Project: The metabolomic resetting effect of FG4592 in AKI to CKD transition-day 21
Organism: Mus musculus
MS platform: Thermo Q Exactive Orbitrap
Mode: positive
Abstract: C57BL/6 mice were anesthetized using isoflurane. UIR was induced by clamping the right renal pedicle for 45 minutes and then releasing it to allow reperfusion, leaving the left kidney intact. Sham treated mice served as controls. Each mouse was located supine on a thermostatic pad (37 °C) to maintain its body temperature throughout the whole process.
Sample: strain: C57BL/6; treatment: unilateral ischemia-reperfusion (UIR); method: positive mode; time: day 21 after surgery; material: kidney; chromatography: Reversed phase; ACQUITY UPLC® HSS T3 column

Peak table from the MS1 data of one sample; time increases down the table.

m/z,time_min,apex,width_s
160.1,12.53,2.3e5,15
340.2,12.56,2.1e6,12
144.1,12.56,1.4e6,126
601.3,12.56,1.3e6,74
135.1,12.56,1.1e6,9
200.2,12.56,8.9e5,9
128.1,12.56,8.3e5,14
462.3,12.56,7.0e5,6
139.0,12.56,4.3e5,11
260.2,12.56,3.6e5,9
301.2,12.56,3.4e5,9
112.5,12.56,3.3e5,17
372.3,12.56,3.1e5,6
251.2,12.56,2.9e5,11
185.1,12.56,2.7e5,17
356.3,12.56,2.7e5,12
392.3,12.56,2.6e5,33
235.1,12.56,2.5e5,15
133.1,12.56,2.1e5,8
134.1,12.56,1.9e5,17
118.1,12.58,3.0e6,8
171.1,12.58,2.0e6,15
142.0,12.58,1.4e6,14
183.0,12.58,1.3e6,12
159.0,12.58,1.3e6,26
158.2,12.58,1.0e6,8
583.3,12.58,1.0e6,44
94.0,12.58,7.1e5,12
110.5,12.58,6.6e5,21
199.2,12.58,5.4e5,14
283.1,12.58,4.2e5,6
167.0,12.58,3.4e5,12
153.0,12.58,3.3e5,14
270.3,12.58,3.1e5,6
155.1,12.58,1.9e5,21
95.1,12.58,1.9e5,17
583.5,12.61,3.3e6,8
250.2,12.61,3.3e6,9
546.3,12.61,2.7e6,9
193.2,12.61,1.7e6,6
310.3,12.61,1.5e6,8
707.3,12.61,1.2e6,6
211.2,12.61,1.2e6,6
527.3,12.61,1.2e6,11
582.6,12.61,6.7e5,6
153.1,12.61,3.5e5,8
605.4,12.61,3.5e5,8
152.1,12.61,3.0e5,20
286.3,12.63,2.6e6,8
123.1,12.63,9.7e5,56
391.3,12.63,9.6e5,8
120.1,12.63,8.9e5,20
229.2,12.63,6.6e5,12
387.3,12.63,6.0e5,8
90.1,12.63,3.5e5,83
522.3,12.63,3.2e5,18
92.7,12.63,2.0e5,17
524.4,12.66,2.6e6,6
102.1,12.66,2.0e6,8
116.1,12.66,1.7e6,6
192.1,12.66,1.2e6,5
175.1,12.66,7.8e5,6
111.1,12.66,5.2e5,8
511.3,12.66,3.2e5,12
787.6,12.66,2.5e5,9
133.1,12.66,2.1e5,26
237.2,12.66,2.0e5,18
99.1,12.66,1.9e5,23
601.4,12.68,3.5e6,5
253.2,12.68,2.4e6,6
405.3,12.68,2.3e6,6
137.0,12.68,1.6e6,6
791.4,12.68,1.6e6,5
111.0,12.68,1.2e6,8
758.6,12.68,1.1e6,18
653.3,12.68,1.0e6,5
329.2,12.68,9.1e5,5
127.0,12.68,9.0e5,32
813.6,12.68,7.1e5,26
338.3,12.68,6.3e5,26
224.1,12.68,5.2e5,9
273.1,12.68,5.2e5,12
309.1,12.68,4.9e5,9
193.0,12.68,4.4e5,112
468.3,12.68,4.1e5,6
526.2,12.68,4.0e5,12
573.4,12.68,3.6e5,11
569.4,12.68,2.9e5,12
221.1,12.68,2.6e5,28
483.4,12.68,2.4e5,20
160.1,12.68,2.3e5,9
157.1,12.68,2.1e5,5
127.1,12.68,1.9e5,8
118.1,12.71,3.1e6,57
302.3,12.71,9.8e5,8
478.2,12.71,8.7e5,6
295.2,12.71,6.8e5,9
195.1,12.71,3.5e5,9
520.3,12.71,3.3e5,24
661.4,12.71,2.5e5,24
